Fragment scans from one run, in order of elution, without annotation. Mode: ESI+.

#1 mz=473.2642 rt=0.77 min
59.0613 100

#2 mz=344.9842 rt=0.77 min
104.9927 100
262.9821 18
261.0307 11
303.0573 10
154.9042 7
124.9632 7
209.9480 7
230.8885 6
54.9552 6

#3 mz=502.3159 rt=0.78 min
88.1127 100
96.0763 6
405.1172 5
117.9878 5
55.0595 5

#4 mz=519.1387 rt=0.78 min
437.1944 100
299.0607 33
142.8274 31
167.8684 29

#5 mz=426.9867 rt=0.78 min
104.9929 100
262.9806 75
127.6159 34
163.4053 32

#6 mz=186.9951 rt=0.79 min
104.9927 100

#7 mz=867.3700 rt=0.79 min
453.1682 100
764.8424 14
614.8451 13
365.1609 11
116.8778 11
278.7844 10
68.9175 8

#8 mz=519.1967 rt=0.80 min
437.1934 100
299.0608 36
503.8902 18
499.8998 17

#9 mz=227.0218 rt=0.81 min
62.9826 100
144.0325 83
121.0166 52
162.0429 49
139.0270 35
167.0555 25
181.0741 25
163.0633 22
227.0207 20
95.9058 13
88.0900 12

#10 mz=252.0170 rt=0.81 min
211.5932 100
90.6163 91
97.7426 91
126.3915 82
69.9163 81
57.4484 75
56.3101 67

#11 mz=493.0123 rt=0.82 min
104.9928 100
247.0045 62
454.5117 42
86.8846 29

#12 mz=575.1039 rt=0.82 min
247.0035 100
149.9039 84
369.1632 78
83.8767 68

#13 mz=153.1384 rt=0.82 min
153.1386 100
61.4501 5

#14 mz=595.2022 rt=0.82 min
59.0613 100
110.9125 94
102.0232 89
70.0622 82

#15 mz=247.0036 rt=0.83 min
104.9927 100
189.9905 4
154.0582 4
122.0270 4
56.0768 3

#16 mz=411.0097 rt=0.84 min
104.9929 100
247.0040 73
335.1235 25
404.8676 25
84.0716 23
135.1650 21
54.0207 20
63.0031 18
67.8947 17

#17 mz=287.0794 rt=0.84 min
227.0221 100
229.0002 40
255.2228 37
218.8991 32

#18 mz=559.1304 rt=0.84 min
559.1276 100
403.8904 78
498.9915 74
213.0452 68
278.1197 66
401.2877 65
55.0838 49

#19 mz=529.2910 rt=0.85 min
115.0869 100
335.1650 56
186.8225 55
78.9708 50
106.0841 50
53.0249 38

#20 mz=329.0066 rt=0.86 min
104.9927 100
247.0036 15
227.0228 14
229.0013 6
113.1497 6

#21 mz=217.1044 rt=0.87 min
217.1050 100
187.1585 15
57.9011 14
68.4426 14
107.6207 14
70.3135 13
106.7338 12
70.4128 12
50.2489 12

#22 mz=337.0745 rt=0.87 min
337.0744 100
182.7359 6
111.9802 5
53.5694 5
57.0621 5

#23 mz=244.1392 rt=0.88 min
119.0191 100
161.0658 94
179.0763 78
137.0294 64
142.0350 62
160.0456 31
101.0092 10
179.0398 5
184.0817 5
161.0419 4
178.1514 2
186.0958 2

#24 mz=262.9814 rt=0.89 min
104.9928 100
161.0658 81
119.0192 67
179.0757 61
137.0297 45
161.0406 13
99.9596 9
119.9956 8
80.0435 7

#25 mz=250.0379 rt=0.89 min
229.0019 100
95.9505 87
96.8911 76
105.0544 70

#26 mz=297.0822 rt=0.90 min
283.0304 100
281.0504 26
266.9989 20
91.0579 19
225.0427 11
265.0188 10
187.8690 6
73.0476 6
176.9408 5
124.9471 4
83.8744 4
153.9473 4
71.0508 4

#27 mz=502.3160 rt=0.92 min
88.1126 100
146.7168 29
144.6583 27
93.3148 24

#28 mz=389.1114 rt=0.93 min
104.9925 100
247.0049 61
52.6182 56
67.3836 47
51.6930 45

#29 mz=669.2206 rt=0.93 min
514.9561 100
367.7552 85
59.0613 82
304.0727 71
50.9547 66
118.8470 62
54.0271 58

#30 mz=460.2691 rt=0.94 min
119.0858 100
129.8695 76
291.9425 75
135.0810 68
189.8700 67
200.2436 67
183.1388 64
155.9453 63
428.2189 63
130.9910 60
56.9059 51

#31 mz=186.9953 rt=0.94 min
104.9927 100
145.0973 8
121.0167 5

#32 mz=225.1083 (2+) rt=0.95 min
142.0350 100
227.0399 72
119.0192 61
160.0454 52
137.0294 42
161.0659 40
179.0764 29
101.0085 9
229.0201 5
124.0246 5
184.0812 3
229.0002 2
162.4178 2
101.7254 2
221.5748 2

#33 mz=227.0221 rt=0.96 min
144.0324 100
121.0169 79
62.9828 64
139.0272 52
181.0743 45
162.0432 44
163.0636 38
167.0556 22
227.0215 14
77.9358 12
160.1908 12
64.8872 12
63.9895 11

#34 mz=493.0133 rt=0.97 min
104.9927 100
353.2297 71
287.0826 62
188.0118 59
64.8910 59
158.8875 55
232.7637 54
104.1091 49
88.9078 48
130.8434 46

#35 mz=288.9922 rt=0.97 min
64.9782 100
104.9929 91
229.0033 56
173.0211 50
68.9222 49
58.0113 42

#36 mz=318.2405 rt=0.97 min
318.2405 100
224.9931 57
166.2066 57
184.8465 54
51.9193 48
64.9875 46

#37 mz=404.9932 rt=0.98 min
93.3263 100
185.7150 99
347.1403 96
279.7576 92
88.2350 82
129.2224 81
87.4938 77
59.5179 70
66.9732 69

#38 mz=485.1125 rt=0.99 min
485.1158 100
101.5991 61
255.7086 61
189.8471 59
120.3438 58
92.1621 58
122.8281 56
314.4122 56
62.6694 55
90.7327 53
97.4387 53
96.9926 52
53.5038 48
50.5035 45

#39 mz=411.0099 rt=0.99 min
104.9929 100
247.0052 48
138.8273 31
205.2508 29
201.9819 27
85.8811 26

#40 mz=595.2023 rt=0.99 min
59.0613 100
179.2705 50
183.5603 42
141.8100 40
87.4842 40
295.4838 40
130.8680 39
57.9625 34
59.2660 34

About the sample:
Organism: Homo sapiens
Instrument: Thermo Scientific Q Exactive Orbitrap
Clinical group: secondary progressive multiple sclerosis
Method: lipidomics positive mode
Time: run-in start (before transplantation)
Material: cerebrospinal fluid
Treatment: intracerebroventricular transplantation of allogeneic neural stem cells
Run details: time group: START
Study: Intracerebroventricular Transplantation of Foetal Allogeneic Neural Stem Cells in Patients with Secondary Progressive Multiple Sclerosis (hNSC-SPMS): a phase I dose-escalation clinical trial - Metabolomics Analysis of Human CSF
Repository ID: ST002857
